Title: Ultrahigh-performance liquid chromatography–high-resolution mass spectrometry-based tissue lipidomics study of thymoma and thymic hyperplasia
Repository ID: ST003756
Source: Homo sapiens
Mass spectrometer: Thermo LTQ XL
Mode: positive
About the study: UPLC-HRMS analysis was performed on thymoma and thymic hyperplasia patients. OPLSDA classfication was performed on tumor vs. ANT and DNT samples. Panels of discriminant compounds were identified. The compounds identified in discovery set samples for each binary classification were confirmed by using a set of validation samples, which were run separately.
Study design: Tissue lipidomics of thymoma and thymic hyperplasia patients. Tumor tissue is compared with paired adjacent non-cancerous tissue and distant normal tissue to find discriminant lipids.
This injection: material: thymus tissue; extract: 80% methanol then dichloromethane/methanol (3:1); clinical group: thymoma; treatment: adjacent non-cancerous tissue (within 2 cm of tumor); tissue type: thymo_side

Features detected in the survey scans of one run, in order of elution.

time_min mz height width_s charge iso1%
3.68 117.138 3.2e4 116 - -
3.68 141.138 1.3e4 83 - -
3.68 141.113 1.3e4 77 - -
3.70 638.584 1.6e4 8 1 35
3.70 144.981 7.9e3 64 - -
3.70 552.193 4.9e3 8 1 35
3.70 167.154 4.9e3 38 - -
3.70 151.061 3.8e3 47 - -
3.72 664.600 1.6e4 10 1 42
3.72 185.164 8.8e3 86 - -
3.76 132.101 6.9e4 13 - -
3.78 150.112 7.0e3 46 - -
3.82 145.169 5.8e4 14 - -
3.82 116.143 3.3e4 55 - -
3.82 196.154 6.4e3 69 - -
3.82 758.218 2.9e3 59 - -
3.84 103.122 8.9e3 77 - -
3.84 486.464 5.8e3 7 1 25
3.86 132.101 6.8e4 11 - -
3.86 114.065 1.0e4 83 - -
3.88 115.122 7.2e4 11 1 5
3.88 138.054 7.0e3 94 - -
3.90 184.180 2.3e4 79 - -
3.90 530.345 2.0e4 68 - -
3.90 195.122 1.5e4 80 - -
3.92 144.138 3.9e3 45 - -
3.96 132.137 4.4e3 72 - -
3.98 111.091 6.6e4 11 - -
4.00 429.404 7.1e4 50 - -
4.00 121.122 5.5e4 21 - -
4.00 726.527 2.1e4 8 1 37
4.04 600.553 6.6e3 10 1 42
4.04 119.089 3.1e3 33 - -
4.06 358.367 2.3e4 73 - -
4.06 776.228 5.0e3 6 1 37
4.08 624.600 4.3e3 9 1 44
4.10 115.122 7.1e4 11 - -
4.10 196.841 5.0e3 15 - -
4.10 547.517 4.4e3 9 1 34
4.10 492.459 3.5e3 7 - -
4.12 132.101 7.2e4 16 - -
4.12 273.493 4.0e3 8 - -
4.12 906.254 3.1e3 62 - -
4.16 541.563 5.5e3 10 1 32
4.17 447.382 4.6e4 7 - -
4.17 385.349 5.7e3 28 - -
4.17 469.363 4.9e3 9 - -
4.17 893.754 4.8e3 8 1 69
4.17 464.407 3.6e3 9 1 32
4.17 915.737 3.1e3 7 1 53
4.19 556.553 3.3e3 6 1 58
4.25 324.216 3.2e4 75 - -
4.27 504.438 7.4e3 7 1 30
4.29 402.392 3.6e3 49 - -
4.29 582.543 2.9e3 10 - -
4.31 123.055 4.0e4 458 - -
4.31 516.423 8.3e3 33 1 34
4.33 492.402 4.4e3 9 - -
4.33 572.558 3.1e3 7 - -
4.38 512.351 5.0e3 12 3 106
4.38 112.094 2.9e3 76 - -
4.40 512.528 3.6e4 11 1 32
4.40 512.472 3.2e4 8 1 41
4.40 512.556 1.7e4 11 1 40
4.40 512.450 1.6e4 11 1 54
4.40 198.729 6.6e3 10 - -
4.40 513.450 5.4e3 13 - -
4.40 513.621 5.2e3 10 - -
4.40 513.661 4.0e3 7 - -
4.40 731.736 3.6e3 7 - -
4.40 513.727 3.0e3 9 - -
4.42 366.372 1.8e4 8 1 16
4.42 513.542 1.3e4 9 - -
4.42 513.852 5.3e3 8 - -
4.42 612.533 5.2e3 10 - -
4.42 411.429 4.9e3 12 - -
4.42 128.252 4.8e3 9 - -
4.42 512.277 4.4e3 9 - -
4.42 513.648 4.2e3 5 - -
4.42 513.701 3.9e3 7 - -
4.42 512.771 3.4e3 5 - -
4.42 556.507 3.3e3 12 - -
4.42 534.483 3.0e3 10 - -
4.43 128.127 1.5e4 11 - -
4.43 705.719 1.3e4 7 1 55
4.43 283.741 1.0e4 12 - -
4.43 128.378 7.0e3 9 - -
4.43 528.531 6.7e3 8 - -
4.43 794.910 5.2e3 14 - -
4.43 513.743 4.4e3 8 - -
4.43 513.674 4.3e3 7 - -
4.43 513.593 4.3e3 8 - -
4.43 618.127 4.2e3 7 - -
4.43 198.736 3.7e3 10 - -
4.43 512.819 3.5e3 9 - -
4.43 360.361 3.3e3 54 - -
4.43 368.424 3.1e3 18 - -
4.43 512.241 3.1e3 6 2 93
4.43 513.691 3.0e3 9 - -
4.43 509.346 3.0e3 9 - -
4.43 196.761 3.0e3 10 - -
4.45 196.841 1.1e4 15 - -
4.45 513.682 4.3e3 9 - -
4.45 198.723 3.9e3 15 - -
4.45 513.413 3.4e3 11 3 79
4.47 340.356 3.6e4 9 1 23
4.47 679.704 2.3e4 7 1 50
4.47 512.445 1.9e4 11 - -
4.47 513.564 6.8e3 12 - -
4.47 198.725 5.6e3 16 - -
4.47 794.893 4.6e3 8 - -
4.47 357.382 4.4e3 8 - -
4.47 512.258 3.9e3 4 - -
4.47 512.223 3.8e3 6 2 61
4.47 590.305 3.3e3 9 - -
4.47 554.547 3.0e3 8 - -
4.48 512.534 3.9e4 11 1 35
4.48 512.473 3.7e4 6 1 31
4.48 512.466 3.2e4 11 1 32
4.48 196.838 9.4e3 5 - -
4.50 145.169 6.0e4 16 - -
4.52 111.091 7.0e4 19 - -
4.52 385.413 6.2e3 12 - -
4.52 618.106 3.3e3 11 - -
4.57 136.061 5.7e3 38 - -
4.59 210.196 5.4e3 25 - -
4.59 802.593 3.1e3 7 1 33
4.60 115.122 6.9e4 25 - -
4.60 132.101 6.6e4 22 - -
4.60 196.843 6.0e3 5 - -
4.62 429.404 7.3e4 79 - -
4.62 171.149 4.0e4 140 - -
4.64 678.563 3.4e3 8 - -
4.66 150.112 5.0e3 26 - -
4.68 149.128 3.6e3 48 - -
4.68 457.434 3.3e3 15 - -
4.68 670.465 3.1e3 7 - -
4.70 430.406 1.4e4 77 - -
4.70 416.371 4.4e3 58 - -
4.70 699.498 3.4e3 14 - -
4.70 151.061 3.2e3 39 - -
4.72 115.122 6.5e4 15 - -
4.72 218.138 3.3e3 11 - -
4.72 906.255 3.2e3 85 - -
4.74 144.101 1.1e4 61 - -
4.76 116.143 3.6e4 50 - -
4.76 496.506 2.0e4 8 1 27
4.76 698.496 9.5e3 13 - -
4.76 886.508 3.0e3 8 1 54
4.78 528.496 1.7e4 8 1 20
4.78 385.344 9.3e3 6 1 30
4.80 544.455 2.2e4 12 1 28
4.80 726.527 1.8e4 8 1 50
4.84 437.344 2.0e4 56 - -
4.84 464.371 6.4e3 51 - -
4.86 121.122 7.0e4 6 - -
4.86 402.348 4.4e4 7 1 18
4.86 780.550 6.1e3 11 1 43
4.88 530.345 1.6e4 81 - -
4.88 554.475 3.4e3 9 - -
4.90 145.169 6.9e4 23 1 5
4.90 116.143 3.6e4 6 - -
4.90 516.423 2.0e4 72 - -
4.90 460.267 1.4e4 77 - -
4.92 628.584 9.1e3 8 1 39
4.92 548.519 3.6e3 14 1 52
4.92 614.595 3.0e3 54 - -
4.93 121.122 6.8e4 13 - -
4.93 115.122 6.8e4 11 - -
4.93 428.363 3.6e4 9 1 13
4.93 130.158 2.6e4 86 1 3
4.93 143.154 1.6e4 61 - -
4.93 427.355 3.6e3 11 - -
4.97 562.565 3.4e4 8 1 25
4.97 675.541 1.9e4 11 1 39
4.99 374.361 5.2e3 87 - -
4.99 680.542 3.8e3 7 1 31
4.99 447.381 3.4e3 9 - -
4.99 678.503 3.2e3 12 - -
5.03 547.517 1.0e4 8 - -
5.03 652.632 8.0e3 7 1 48
5.03 686.553 5.2e3 9 1 38
5.05 686.179 4.2e3 11 1 60
5.07 145.169 7.2e4 29 - -
5.07 196.842 5.0e3 13 - -
5.07 658.621 3.9e3 71 - -
5.07 590.595 3.8e3 7 1 43
5.07 680.579 3.3e3 15 - -
5.09 111.091 6.4e4 20 - -
5.09 104.106 2.0e4 85 - -
5.13 701.556 2.6e4 9 1 33
5.15 132.101 6.9e4 13 - -
5.15 626.212 4.6e3 8 1 45
5.17 830.565 7.2e3 15 1 45
5.17 194.117 4.5e3 66 - -
5.17 754.535 3.6e3 9 - -
5.19 572.486 1.0e4 70 - -
5.21 430.374 3.2e3 40 - -
5.23 115.122 6.3e4 5 - -
5.23 498.485 4.4e3 7 1 35
5.23 832.237 2.9e3 66 - -
5.25 157.133 1.4e4 69 - -
5.25 103.122 9.3e3 79 - -
5.25 113.070 5.0e3 52 - -
5.25 196.848 4.8e3 7 - -
5.25 510.485 4.5e3 8 - -
5.27 324.216 3.4e4 80 - -
5.27 158.117 4.0e3 26 - -
5.29 115.122 6.5e4 8 - -
5.30 114.091 1.5e4 88 - -
5.34 116.143 4.1e4 25 - -
5.34 754.558 1.0e4 9 1 45
5.40 429.371 9.2e3 44 - -
5.40 628.584 5.9e3 9 1 41
5.40 1153.716 5.4e3 7 1 88
5.40 573.489 4.0e3 37 - -
5.42 369.351 7.2e4 5 1 18
5.44 445.366 2.5e4 33 1 21
5.46 510.486 7.4e3 9 - -
5.48 134.986 1.1e4 15 - -
5.48 488.392 4.9e3 47 1 31
5.48 198.724 4.0e3 14 - -
5.48 431.382 3.5e3 35 - -
5.48 522.883 3.1e3 11 - -
5.50 338.341 2.1e4 12 1 16
5.50 265.007 1.9e4 13 - -
5.50 542.512 7.3e3 9 1 46
5.50 356.939 6.7e3 15 - -
5.50 196.844 6.1e3 14 - -
5.50 788.519 5.9e3 14 1 42
5.50 494.967 3.7e3 12 - -
5.50 305.078 3.2e3 9 - -
5.51 267.982 2.7e4 12 - -
5.51 223.148 1.2e4 22 - -
5.51 221.060 1.1e4 23 - -
5.51 283.018 9.1e3 12 - -
5.51 196.842 6.9e3 15 - -
5.51 194.060 6.2e3 26 - -
5.51 150.112 6.1e3 62 - -
5.51 294.981 6.0e3 79 - -
5.51 318.942 5.9e3 12 - -
5.51 518.912 5.1e3 15 - -
5.51 514.953 3.8e3 6 - -
5.51 287.073 3.3e3 12 - -
5.51 504.969 2.9e3 12 - -
5.53 487.037 1.2e4 10 1 17
5.53 378.999 1.0e4 12 - -
5.53 433.366 8.1e3 10 1 42
5.53 406.916 7.4e3 11 - -
5.53 494.563 7.0e3 11 1 24
5.53 272.937 6.7e3 12 - -
5.53 224.956 5.4e3 10 - -
5.53 476.408 4.9e3 11 1 27
5.53 359.370 4.7e3 22 - -
5.53 122.080 4.6e3 8 - -
5.53 490.917 4.0e3 14 - -
5.53 502.314 3.9e3 28 - -
5.53 265.195 3.3e3 19 - -
5.53 259.966 3.1e3 12 - -
5.55 384.346 5.1e4 16 1 17
5.55 384.934 2.8e4 14 - -
5.55 431.350 9.3e3 8 1 25
5.55 307.054 4.2e3 11 - -
5.57 132.101 6.6e4 10 - -
5.57 398.985 4.2e3 12 - -
5.57 677.557 3.6e3 10 - -
5.57 244.190 3.1e3 23 - -
5.57 438.345 3.0e3 10 - -
5.59 125.107 2.6e4 90 - -
5.59 146.164 4.5e3 15 - -
5.59 131.117 4.0e3 78 - -
5.59 186.148 4.0e3 16 - -
5.59 721.641 2.9e3 10 1 68
5.59 272.221 2.9e3 20 - -
5.60 115.122 7.2e4 20 - -
5.60 111.091 6.2e4 28 - -
5.60 832.581 8.0e3 9 1 54
5.60 198.729 4.3e3 13 - -
5.60 682.360 4.0e3 36 - -
5.62 544.455 2.0e4 29 - -
5.62 228.195 4.5e3 27 - -
5.62 794.898 3.2e3 35 - -
5.64 654.563 3.7e3 11 1 44
5.64 275.277 3.7e3 28 - -
5.66 780.551 5.7e4 9 1 45
5.66 386.376 6.7e3 10 - -
5.66 196.847 6.5e3 8 - -
5.68 758.556 7.8e3 14 1 21
5.68 517.426 5.7e3 65 - -
5.69 600.590 4.4e3 8 - -
5.71 132.101 6.1e4 5 - -
5.71 876.557 3.4e4 7 1 35
5.71 466.532 1.8e4 8 1 30
5.71 680.579 3.7e3 9 1 44
5.73 545.458 5.8e3 32 - -
5.77 721.582 3.3e3 9 - -
5.79 902.570 8.3e3 10 1 52
5.81 556.563 7.8e3 8 1 32
5.83 132.101 6.8e4 24 - -
5.83 198.725 4.7e3 10 - -
5.88 785.574 3.6e3 8 - -
5.90 540.569 3.1e4 11 1 36
5.90 540.491 3.0e4 12 1 44
5.90 540.589 2.0e4 10 1 40
5.90 540.474 1.9e4 9 1 29
5.90 196.839 1.1e4 5 - -
5.90 198.727 5.2e3 16 - -
5.90 832.580 4.9e3 12 1 55
5.90 541.997 4.5e3 11 - -
5.90 540.823 3.8e3 8 - -
5.90 540.284 3.2e3 9 - -
5.91 541.512 2.7e4 6 1 20
5.91 196.841 1.1e4 11 - -
5.91 541.606 5.6e3 8 - -
5.91 135.260 4.8e3 9 - -
5.91 584.539 3.9e3 12 - -
5.91 111.054 3.7e3 13 - -
5.93 541.516 3.0e4 13 1 18
5.93 135.135 1.3e4 13 - -
5.93 135.385 6.2e3 11 - -
5.93 198.732 4.6e3 31 - -
5.93 540.833 3.7e3 10 - -
5.93 540.901 3.5e3 8 - -
5.93 198.736 3.0e3 19 - -
5.95 764.518 7.0e3 13 1 58
5.95 198.730 6.5e3 12 - -
5.95 794.911 5.1e3 12 - -
5.95 640.564 4.9e3 12 1 44
5.95 540.868 4.1e3 5 2 57
5.95 540.909 4.1e3 8 2 80
5.95 541.737 3.8e3 12 3 55
5.95 540.293 3.5e3 8 - -
5.95 540.298 3.5e3 10 - -
5.95 540.842 3.2e3 11 2 74
5.95 541.848 3.0e3 8 - -
5.96 540.582 2.1e4 11 1 38
5.96 196.843 1.0e4 16 - -
5.96 541.573 1.0e4 7 - -
5.96 540.617 1.0e4 11 1 49
5.96 540.415 6.6e3 10 3 57
5.96 540.353 6.1e3 9 3 71
5.96 540.713 6.1e3 11 1 54
5.96 540.640 5.8e3 14 - -
5.96 540.360 4.9e3 9 3 99
5.96 540.384 4.4e3 11 3 92
5.96 541.632 4.2e3 12 - -
5.96 541.447 3.4e3 8 - -
5.96 540.788 3.4e3 7 - -
5.96 540.308 3.3e3 10 - -
5.98 540.484 1.6e4 10 1 44
5.98 273.493 7.4e3 11 - -
5.98 541.640 3.9e3 6 - -
6.00 566.547 1.3e4 21 1 32
6.00 652.446 3.3e3 9 1 41
6.03 175.163 5.0e3 37 - -
6.03 538.173 3.5e3 25 - -
6.03 518.454 3.3e3 4 - -
6.03 524.502 2.9e3 10 - -
6.08 580.575 2.5e4 10 1 29
6.08 719.566 8.7e3 11 1 38
6.08 658.537 6.3e3 8 1 49
6.08 144.138 3.0e3 38 - -
6.10 630.506 5.5e3 11 1 42
6.10 540.156 4.2e3 12 - -
6.14 682.606 6.1e3 10 1 62
6.14 564.194 5.8e3 12 - -
6.14 592.564 3.1e3 10 - -
6.16 283.299 2.5e4 8 1 11
6.16 1192.798 3.1e3 8 - -
6.17 241.252 2.4e4 8 1 10
6.17 631.493 5.0e3 11 1 38
6.17 494.491 3.7e3 8 - -
6.23 740.519 8.6e3 13 1 58
6.23 524.537 4.7e3 10 1 40
6.23 463.375 3.1e3 8 - -
6.25 503.467 6.0e3 13 1 39
6.25 156.149 4.7e3 55 - -
6.25 266.284 3.9e3 10 - -
6.25 686.553 3.1e3 54 - -
6.27 1194.815 5.4e4 8 1 80
6.27 744.550 1.8e4 11 1 32
6.27 184.180 1.4e4 64 - -
6.27 660.637 1.4e4 53 - -
6.27 572.486 1.0e4 16 - -
6.27 256.175 4.7e3 38 - -
6.30 544.454 1.8e4 35 - -
6.30 714.503 4.6e3 11 1 66
6.32 556.527 1.6e4 10 1 27
6.32 196.843 5.7e3 20 - -
6.32 325.219 5.6e3 18 - -
6.32 573.489 3.2e3 20 - -
6.34 661.640 6.9e3 50 - -
6.34 1024.675 4.3e3 11 - -
6.36 576.547 6.2e3 10 1 41
6.36 470.418 5.0e3 36 - -
6.38 554.475 9.3e3 9 1 26
6.38 858.599 2.9e3 13 - -
6.40 116.143 3.9e4 195 - -
6.40 582.507 1.9e4 9 1 33
6.40 832.581 9.0e3 15 1 60
